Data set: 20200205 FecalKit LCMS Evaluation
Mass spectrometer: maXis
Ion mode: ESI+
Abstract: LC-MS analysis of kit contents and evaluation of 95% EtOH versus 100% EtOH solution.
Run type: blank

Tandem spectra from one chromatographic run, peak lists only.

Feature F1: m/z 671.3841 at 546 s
    107.9394; 7.6
    167.9801; 4.9
    177.1450; 5.5
    181.0596; 5.6
    223.0816; 5.3
    225.0954; 4.1
    229.0266; 4.4
    285.1215; 4.1
    293.0950; 4.5
    302.8642; 4.2
    381.1929; 4.7
    394.3282; 5.2
    415.1048; 4.1
    444.2307; 4.1
    458.3336; 4.1
    503.1863; 4.5
    627.0450; 4.7
    628.9422; 5.0
    668.1714; 4.3
    669.3179; 5.4
    669.3810; 11.3
    671.3902; 100.0

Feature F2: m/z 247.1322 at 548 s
    80.9170; 6.2
    124.0624; 100.0
    125.0644; 11.2
    148.0648; 6.2
    165.0917; 5.1
    206.1236; 5.8

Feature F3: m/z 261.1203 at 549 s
    80.9193; 9.5
    82.9149; 6.4
    90.9503; 6.2
    96.8971; 5.0
    115.0269; 5.5
    125.0359; 8.7
    136.0621; 6.0
    138.0604; 7.5
    138.0789; 6.7
    158.0470; 3.2
    161.0740; 11.6
    162.0822; 4.5
    175.0231; 9.0
    203.0033; 6.0
    204.0936; 8.2
    205.0349; 4.0
    221.0538; 4.4
    261.1192; 100.0

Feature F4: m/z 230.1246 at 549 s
    143.0544; 4.4
    148.0625; 14.2
    149.0458; 7.6
    173.0473; 8.2
    183.9375; 7.8
    184.8674; 11.2
    187.9871; 6.8
    188.8911; 3.4
    190.0759; 8.6
    190.8841; 6.4
    191.0794; 6.6
    192.9197; 3.4
    200.9604; 6.6
    228.1419; 5.6
    230.1251; 100.0

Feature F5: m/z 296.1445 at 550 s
    83.0584; 21.5
    111.0922; 28.7
    123.0176; 45.9
    136.9814; 22.6
    139.0571; 34.8
    140.0499; 24.3
    161.0514; 22.6
    179.0448; 36.4
    179.0870; 23.2
    183.0485; 21.5
    194.0706; 21.0
    195.0808; 25.4
    211.0832; 26.0
    219.0870; 21.5
    221.1036; 29.3
    228.9913; 21.5
    235.1096; 21.5
    237.0915; 34.8
    252.8657; 27.1
    255.2394; 21.5
    294.1631; 21.0
    296.1486; 100.0

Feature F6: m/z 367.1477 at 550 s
    80.9180; 100.0
    123.0161; 54.1
    124.9934; 56.4
    132.9925; 33.1
    137.0334; 48.9
    140.0491; 31.6
    163.0570; 30.8
    181.0675; 35.3
    183.0506; 60.1
    208.8688; 33.8
    235.0886; 31.6
    237.0874; 59.4
    238.1720; 36.8
    253.0943; 35.3
    253.9989; 39.9
    279.1055; 44.4
    295.1416; 36.1
    318.8754; 31.6
    324.3097; 31.6
    365.1486; 84.9
    365.1894; 88.0
    365.3160; 33.1

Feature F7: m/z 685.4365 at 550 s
    80.9159; 10.6
    126.9577; 12.0
    134.9564; 13.9
    170.9801; 10.6
    210.0629; 10.9
    210.7536; 10.9
    279.1326; 16.3
    284.8007; 11.4
    294.1564; 10.6
    295.1406; 14.4
    304.9168; 10.9
    329.1672; 10.9
    382.7617; 12.5
    399.0566; 10.9
    467.0777; 11.7
    475.3264; 12.5
    481.1935; 11.4
    481.2618; 10.6
    485.3174; 12.0
    525.2702; 10.6
    683.6351; 18.5
    685.4335; 100.0

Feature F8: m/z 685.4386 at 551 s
    80.9171; 34.2
    95.0595; 19.7
    124.0239; 16.3
    179.0809; 15.3
    209.0588; 22.4
    216.9062; 15.6
    239.9736; 17.6
    313.1246; 17.3
    339.1375; 15.3
    351.1563; 15.3
    352.8024; 23.4
    363.1333; 15.3
    371.1190; 16.3
    425.7482; 19.0
    456.9746; 23.7
    478.2243; 15.3
    541.6829; 20.0
    640.9736; 18.3
    683.3707; 25.1
    683.5001; 15.9
    683.5679; 23.4
    685.4431; 100.0

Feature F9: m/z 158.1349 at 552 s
    90.9485; 17.4
    99.0511; 4.2
    102.0634; 6.8
    121.9505; 5.6
    129.0832; 6.0
    131.9436; 5.0
    139.0507; 4.3
    158.1325; 100.0

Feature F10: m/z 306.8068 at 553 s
    80.9193; 100.0
    102.9838; 12.2
    118.9800; 12.5
    123.0139; 21.0
    137.0771; 12.5
    138.8811; 36.9
    140.8800; 13.9
    191.0103; 18.3
    191.0481; 23.4
    194.0683; 10.2
    197.0085; 18.0
    198.2050; 15.6
    205.9821; 10.2
    209.0586; 9.5
    251.1159; 13.2
    268.9370; 9.8
    273.1306; 13.9
    304.2855; 10.5
    305.0776; 13.9
    305.1476; 41.7
    305.1960; 16.6
    305.2332; 18.6

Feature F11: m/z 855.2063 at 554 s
    152.0631; 9.4
    163.0514; 21.7
    183.0508; 19.0
    199.0524; 10.1
    242.9310; 13.3
    248.9677; 9.6
    251.1093; 11.3
    299.0458; 10.6
    301.0618; 11.6
    349.1534; 10.1
    356.0650; 22.7
    367.1414; 9.9
    373.0972; 10.4
    373.1271; 10.1
    425.3477; 10.4
    445.2800; 12.8
    498.2397; 9.6
    624.3641; 13.7
    635.2258; 9.6
    710.4060; 9.6
    852.4296; 13.5
    855.2085; 100.0

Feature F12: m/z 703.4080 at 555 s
    80.9153; 8.9
    127.0840; 8.9
    197.0596; 16.3
    237.1008; 8.5
    279.1793; 10.0
    342.1570; 10.0
    365.1301; 10.3
    383.1402; 9.8
    464.3228; 8.5
    483.2226; 23.9
    569.9823; 8.9
    642.5583; 13.6
    670.3641; 11.8
    671.3749; 100.0
    672.3736; 26.3
    672.4025; 20.8
    673.4020; 17.6
    685.4027; 16.3
    686.3993; 13.8
    700.4235; 23.4
    700.5787; 10.0
    701.3887; 13.2
